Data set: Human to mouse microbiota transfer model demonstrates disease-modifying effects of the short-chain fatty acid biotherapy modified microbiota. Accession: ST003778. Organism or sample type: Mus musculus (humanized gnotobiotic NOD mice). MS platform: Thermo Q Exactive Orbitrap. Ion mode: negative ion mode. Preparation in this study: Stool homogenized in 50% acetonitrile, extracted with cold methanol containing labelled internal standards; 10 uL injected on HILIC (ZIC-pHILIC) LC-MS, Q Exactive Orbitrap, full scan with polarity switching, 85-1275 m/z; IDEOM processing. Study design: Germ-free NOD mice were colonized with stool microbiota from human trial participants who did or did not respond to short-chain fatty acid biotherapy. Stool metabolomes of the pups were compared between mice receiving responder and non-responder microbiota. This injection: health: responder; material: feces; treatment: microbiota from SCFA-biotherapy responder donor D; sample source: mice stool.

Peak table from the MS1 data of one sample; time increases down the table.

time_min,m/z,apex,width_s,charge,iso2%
5.79,164.035,2.9e5,36,-,-
5.80,253.072,2.1e6,94,-,-
5.80,253.051,5.9e5,59,-,-
5.80,324.080,5.8e5,38,-,-
5.80,224.609,4.1e5,20,-,-
5.80,311.103,2.8e5,7,-,-
5.80,203.093,2.8e5,42,-,-
5.82,233.093,3.6e5,32,-,-
5.84,215.048,2.1e6,65,-,-
5.84,256.118,1.7e6,85,-,-
5.84,240.060,4.9e5,43,-,-
5.84,252.135,4.1e5,17,-,-
5.84,367.151,3.5e5,25,-,-
5.84,435.177,3.3e5,23,-,-
5.84,340.103,2.9e5,37,-,-
5.85,191.056,3.4e5,29,-,-
5.87,323.077,3.0e6,75,-,-
5.87,313.092,4.4e5,47,-,-
5.87,215.129,3.6e5,40,-,-
5.87,186.114,3.0e5,20,-,-
5.88,310.093,1.1e6,86,-,-
5.88,166.054,9.0e5,90,-,-
5.88,450.224,4.4e5,19,-,-
5.88,335.125,4.3e5,24,-,-
5.88,259.119,3.3e5,24,-,-
5.88,218.047,2.8e5,20,-,-
5.90,376.181,3.1e5,14,-,-
5.91,198.077,1.3e6,76,-,-
5.91,258.098,3.7e5,57,-,-
5.96,380.134,4.7e5,68,-,-
5.96,141.056,3.1e5,43,-,-
5.97,243.124,7.9e5,46,-,-
5.97,231.135,4.5e5,47,-,-
5.99,309.146,2.9e5,10,-,-
6.02,149.028,5.1e5,57,-,-
6.02,201.124,4.7e5,47,-,-
6.03,189.031,2.8e5,26,-,-
6.06,245.067,8.9e5,57,-,-
6.06,311.103,3.3e5,23,-,-
6.11,393.083,3.3e5,62,-,-
6.15,121.029,1.3e6,68,-,-
6.20,144.975,9.5e5,130,-,-
6.20,242.067,6.7e5,60,-,-
6.20,144.045,4.8e5,68,-,-
6.21,211.072,2.8e5,32,-,-
6.24,282.062,1.4e6,77,-,-
6.34,188.035,3.1e5,35,-,-
6.44,377.197,3.5e5,18,-,-
6.50,100.986,2.1e6,146,-,-
6.50,166.054,6.1e5,17,-,-
6.50,297.119,4.1e5,21,-,-
6.63,122.967,3.9e5,86,-,-
6.67,188.939,3.1e5,77,-,-
6.69,289.111,1.0e6,13,-,-
6.69,184.968,2.8e5,102,-,-
6.70,150.020,3.0e5,12,-,-
6.72,108.996,4.1e5,80,-,-
6.73,381.191,4.8e5,17,1,-
6.75,243.051,3.5e5,11,-,-
6.75,285.113,3.5e5,15,-,-
6.75,283.156,2.8e5,15,-,-
6.76,256.065,1.3e6,6,-,-
6.76,305.125,1.0e6,8,2,-
6.76,343.213,8.9e5,24,1,-
6.76,254.103,8.2e5,10,-,-
6.76,295.130,7.6e5,12,-,-
6.76,263.071,5.1e5,8,-,-
6.76,277.122,4.3e5,15,-,-
6.76,157.087,2.8e5,19,-,-
6.78,237.040,1.8e6,13,1,-
6.78,131.071,1.2e6,6,-,-
6.78,208.061,9.0e5,7,-,-
6.78,389.193,7.1e5,11,-,-
6.78,423.275,6.4e5,14,1,-
6.78,353.172,5.9e5,10,-,-
6.78,359.207,4.4e5,10,-,-
6.78,283.096,4.3e5,8,-,-
6.78,164.035,3.9e5,6,-,-
6.78,297.146,3.8e5,5,-,-
6.78,349.139,3.4e5,31,-,-
6.78,530.279,3.0e5,11,-,-
6.79,423.177,5.5e5,11,-,-
6.79,295.609,4.7e5,16,-,-
6.79,255.124,4.1e5,27,-,-
6.79,248.059,4.0e5,10,-,-
6.79,137.061,3.8e5,12,-,-
6.79,293.151,3.7e5,15,-,-
6.79,297.108,3.2e5,5,-,-
6.79,188.093,3.2e5,109,-,-
6.79,229.119,3.0e5,11,-,-
6.81,540.256,1.0e6,11,1,-
6.81,250.157,7.4e5,15,2,-
6.81,180.067,4.8e5,10,-,-
6.82,106.041,1.1e6,5,-,-
6.82,269.102,4.4e5,13,-,-
6.82,252.135,3.3e5,14,-,-
6.89,524.300,3.7e5,37,-,-
6.90,353.049,4.7e5,25,-,-
6.90,176.038,2.9e5,40,-,-
6.95,228.051,4.1e5,89,-,-
6.98,166.054,6.0e5,34,-,-
6.98,297.119,4.4e5,15,-,-
7.22,376.997,6.9e5,33,-,-
7.24,482.252,3.6e5,25,-,-
7.28,135.971,8.8e5,50,-,-
7.31,221.155,3.0e5,49,-,-
7.36,252.573,3.5e5,21,-,-
7.38,94.981,1.6e6,171,-,-
7.42,284.268,3.0e5,55,-,-
7.44,143.108,7.2e5,34,-,-
7.44,154.981,3.9e5,31,-,-
7.45,293.176,2.6e6,54,-,-
7.45,515.328,5.2e5,17,-,-
7.45,286.604,3.2e5,5,-,-
7.45,228.205,2.8e5,40,-,-
7.47,166.054,4.4e5,6,-,-
7.47,246.076,2.8e5,10,-,-
7.48,425.250,6.5e5,18,-,-
7.48,145.051,4.2e5,54,-,-
7.50,316.135,3.4e5,14,-,-
7.50,187.995,3.2e5,8,-,-
7.50,531.298,3.0e5,10,-,-
7.51,245.565,7.0e5,10,-,-
7.51,177.092,3.2e5,16,-,-
7.53,584.355,8.0e5,6,-,-
7.53,591.317,6.1e5,6,-,-
7.53,113.036,3.2e5,49,-,-
7.54,114.936,2.8e6,10,-,-
7.54,269.046,2.3e6,21,-,-
7.54,503.336,2.0e6,13,-,-
7.54,323.626,1.9e6,21,-,-
7.54,106.041,1.3e6,13,-,-
7.54,487.306,8.9e5,15,-,-
7.54,292.997,6.6e5,6,-,-
7.54,294.179,6.2e5,28,-,-
7.54,294.649,6.0e5,3,-,-
7.54,522.245,5.0e5,5,-,-
7.56,298.133,2.3e6,5,-,-
7.56,291.646,2.3e6,13,2,-
7.56,295.156,1.5e6,7,2,-
7.56,316.633,1.4e6,5,-,-
7.56,116.934,1.2e6,9,-,-
7.56,131.071,1.2e6,4,-,-
7.56,327.218,1.1e6,5,-,-
7.56,229.156,8.3e5,4,-,-
7.56,589.302,8.1e5,4,-,-
7.56,330.135,7.4e5,6,-,-
7.56,363.071,6.4e5,5,-,-
7.56,203.083,6.3e5,4,-,-
7.56,345.098,6.2e5,5,-,-
7.56,583.293,6.1e5,5,-,-
7.56,207.030,6.0e5,5,-,-
7.56,1019.632,5.6e5,5,-,-
7.57,171.103,2.9e6,15,-,-
7.57,611.257,2.4e6,5,-,-
7.57,411.237,1.4e6,5,-,-
7.57,378.201,1.3e6,5,-,-
7.57,157.087,1.2e6,5,-,-
7.57,941.507,9.3e5,5,-,-
7.57,383.207,8.7e5,4,-,-
7.57,410.230,8.6e5,11,-,-
7.57,234.611,8.3e5,5,-,-
7.59,123.902,1.3e6,5,-,-
7.59,485.221,1.1e6,4,-,-
7.59,219.602,1.0e6,5,-,-
7.59,494.696,1.0e6,5,-,-
7.59,343.082,8.6e5,6,-,-
7.59,170.976,8.6e5,6,-,-
7.59,214.094,8.3e5,4,-,-
7.59,360.109,6.9e5,5,-,-
7.60,592.226,2.3e6,8,-,-
7.62,677.495,2.8e6,8,-,-
7.62,277.122,2.8e6,12,-,-
7.62,263.629,2.4e6,6,-,-
7.62,287.129,2.3e6,5,-,-
7.62,210.628,2.2e6,9,-,-
7.62,257.649,2.2e6,8,-,-
7.62,137.024,1.8e6,3,-,-
7.62,279.087,1.8e6,4,-,-
7.62,384.596,1.5e6,5,-,-
7.63,304.082,3.0e6,7,-,-
7.63,341.087,3.0e6,13,-,-
7.63,209.046,2.7e6,9,-,-
7.63,265.144,2.6e6,9,-,-
7.63,299.128,2.6e6,11,-,-
7.63,393.167,2.4e6,8,-,-
7.63,377.087,2.2e6,9,-,-
7.63,284.078,2.0e6,9,-,-
7.63,253.083,1.9e6,6,-,-
7.63,363.180,1.9e6,5,-,-
7.63,335.125,1.6e6,6,-,-
7.63,251.161,1.3e6,10,-,-
7.65,367.212,3.1e6,8,-,-
7.65,255.124,2.9e6,8,-,-
7.65,351.217,2.8e6,9,-,-
7.65,149.072,2.7e6,4,-,-
7.65,379.103,2.6e6,8,-,-
7.65,278.103,2.4e6,9,-,-
7.65,357.119,2.3e6,6,-,-
7.65,255.018,2.3e6,10,-,-
